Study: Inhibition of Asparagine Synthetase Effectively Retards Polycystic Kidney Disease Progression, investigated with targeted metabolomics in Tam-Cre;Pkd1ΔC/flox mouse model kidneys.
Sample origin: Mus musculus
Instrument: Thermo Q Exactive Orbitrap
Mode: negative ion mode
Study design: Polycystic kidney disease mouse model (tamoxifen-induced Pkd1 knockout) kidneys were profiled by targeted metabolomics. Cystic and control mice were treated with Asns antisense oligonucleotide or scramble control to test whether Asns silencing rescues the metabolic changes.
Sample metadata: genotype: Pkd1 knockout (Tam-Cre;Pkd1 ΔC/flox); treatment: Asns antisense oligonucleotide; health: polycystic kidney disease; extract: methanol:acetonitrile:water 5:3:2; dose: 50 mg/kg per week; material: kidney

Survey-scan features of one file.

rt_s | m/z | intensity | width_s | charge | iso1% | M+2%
40 | 146.082 | 3.0e5 | 2 | - | - | -
40 | 143.035 | 2.1e5 | 1 | - | - | -
40 | 109.041 | 1.5e5 | 6 | - | - | -
40 | 364.092 | 1.4e5 | 1 | - | - | -
40 | 101.061 | 1.2e5 | 5 | - | - | -
40 | 95.025 | 9.0e4 | 11 | - | - | -
40 | 202.987 | 7.8e4 | 3 | - | - | -
40 | 215.104 | 6.5e5 | 1 | - | - | -
40 | 180.034 | 5.0e5 | 1 | - | - | -
40 | 341.109 | 4.0e5 | 1 | - | - | -
40 | 98.025 | 3.9e5 | 7 | - | - | -
40 | 466.124 | 3.8e5 | 2 | - | - | -
40 | 253.093 | 3.2e5 | 2 | - | - | -
40 | 174.077 | 3.0e5 | 1 | - | - | -
40 | 401.130 | 2.9e5 | 1 | - | - | -
40 | 147.066 | 2.8e5 | 1 | - | - | -
40 | 102.056 | 2.6e5 | 1 | - | - | -
40 | 117.056 | 1.9e5 | 2 | - | - | -
40 | 149.046 | 1.9e5 | 2 | - | - | -
40 | 91.004 | 1.2e5 | 2 | - | - | -
40 | 275.023 | 6.4e5 | 1 | - | - | -
40 | 250.072 | 3.9e5 | 1 | - | - | -
40 | 167.046 | 1.9e5 | 2 | - | - | -
40 | 503.162 | 1.4e5 | 1 | - | - | -
40 | 625.186 | 1.4e5 | 2 | - | - | -
40 | 549.167 | 1.1e5 | 1 | - | - | -
40 | 195.033 | 6.3e5 | 1 | - | - | -
40 | 181.051 | 5.2e5 | 1 | - | - | -
40 | 155.046 | 4.8e5 | 1 | - | - | -
40 | 217.108 | 4.6e5 | 1 | - | - | -
40 | 223.082 | 4.1e5 | 1 | - | - | -
40 | 159.066 | 4.0e5 | 1 | - | - | -
40 | 158.040 | 3.9e5 | 1 | - | - | -
40 | 114.031 | 2.8e5 | 2 | - | - | -
40 | 187.109 | 2.3e5 | 2 | - | - | -
40 | 186.077 | 2.2e5 | 1 | - | - | -
40 | 371.158 | 1.8e5 | 1 | - | - | -
40 | 563.183 | 1.8e5 | 2 | - | - | -
40 | 142.051 | 1.6e5 | 2 | - | - | -
41 | 121.030 | 6.5e5 | 1 | - | - | -
41 | 160.062 | 5.5e5 | 1 | - | - | -
41 | 171.066 | 5.3e5 | 1 | - | - | -
41 | 71.014 | 4.8e5 | 2 | - | - | -
41 | 215.093 | 4.8e5 | 1 | - | - | -
41 | 85.030 | 4.6e5 | 1 | - | - | -
41 | 261.134 | 3.9e5 | 1 | - | - | -
41 | 137.036 | 3.8e5 | 1 | - | - | -
41 | 320.032 | 3.8e5 | 1 | - | - | -
41 | 115.040 | 3.8e5 | 1 | - | - | -
41 | 233.030 | 3.8e5 | 1 | - | - | -
41 | 157.087 | 3.7e5 | 2 | - | - | -
41 | 193.071 | 3.4e5 | 2 | - | - | -
41 | 229.108 | 3.2e5 | 1 | - | - | -
41 | 259.119 | 3.2e5 | 1 | - | - | -
41 | 303.083 | 3.1e5 | 1 | - | - | -
41 | 363.018 | 3.0e5 | 1 | - | - | -
41 | 185.082 | 2.8e5 | 1 | - | - | -
41 | 151.040 | 2.3e5 | 8 | - | - | -
41 | 307.151 | 2.2e5 | 1 | - | - | -
41 | 128.072 | 2.2e5 | 1 | - | - | -
41 | 374.156 | 2.2e5 | 1 | - | - | -
41 | 163.061 | 2.1e5 | 2 | - | - | -
41 | 241.108 | 2.1e5 | 1 | - | - | -
41 | 203.093 | 1.8e5 | 1 | - | - | -
41 | 192.083 | 1.8e5 | 1 | - | - | -
41 | 87.045 | 1.7e5 | 2 | - | - | -
41 | 93.021 | 1.7e5 | 14 | - | - | -
41 | 156.067 | 1.7e5 | 2 | - | - | -
41 | 83.014 | 1.7e5 | 1 | - | - | -
41 | 143.071 | 1.4e5 | 3 | - | - | -
41 | 153.031 | 1.3e5 | 1 | - | - | -
41 | 247.118 | 1.1e5 | 2 | - | - | -
41 | 219.015 | 6.2e5 | 1 | - | - | -
41 | 134.047 | 4.9e5 | 1 | - | - | -
41 | 145.014 | 3.4e5 | 1 | - | - | -
41 | 266.089 | 2.9e5 | 1 | - | - | -
41 | 321.044 | 2.7e5 | 1 | - | - | -
41 | 168.989 | 2.7e5 | 1 | - | - | -
41 | 184.059 | 2.6e5 | 2 | - | - | -
41 | 242.065 | 2.6e5 | 1 | - | - | -
41 | 255.012 | 2.0e5 | 2 | - | - | -
41 | 222.098 | 1.8e5 | 2 | - | - | -
41 | 202.072 | 1.8e5 | 2 | - | - | -
41 | 239.040 | 1.7e5 | 2 | - | - | -
41 | 171.103 | 1.7e5 | 3 | - | - | -
41 | 220.083 | 1.7e5 | 2 | - | - | -
41 | 100.040 | 6.3e4 | 6 | - | - | -
41 | 191.995 | 4.8e5 | 2 | - | - | -
41 | 398.120 | 4.7e5 | 2 | - | - | -
41 | 246.075 | 2.6e5 | 1 | - | - | -
41 | 466.107 | 1.6e5 | 1 | - | - | -
41 | 198.050 | 1.6e5 | 3 | - | - | -
41 | 225.024 | 1.5e5 | 3 | - | - | -
41 | 166.051 | 1.5e5 | 1 | - | - | -
41 | 101.934 | 1.4e5 | 1 | - | - | -
41 | 221.122 | 1.3e5 | 1 | - | - | -
41 | 220.960 | 8.3e4 | 7 | - | - | -
41 | 370.017 | 3.8e5 | 2 | - | - | -
41 | 288.013 | 2.9e5 | 2 | - | - | -
41 | 495.006 | 2.8e5 | 1 | - | - | -
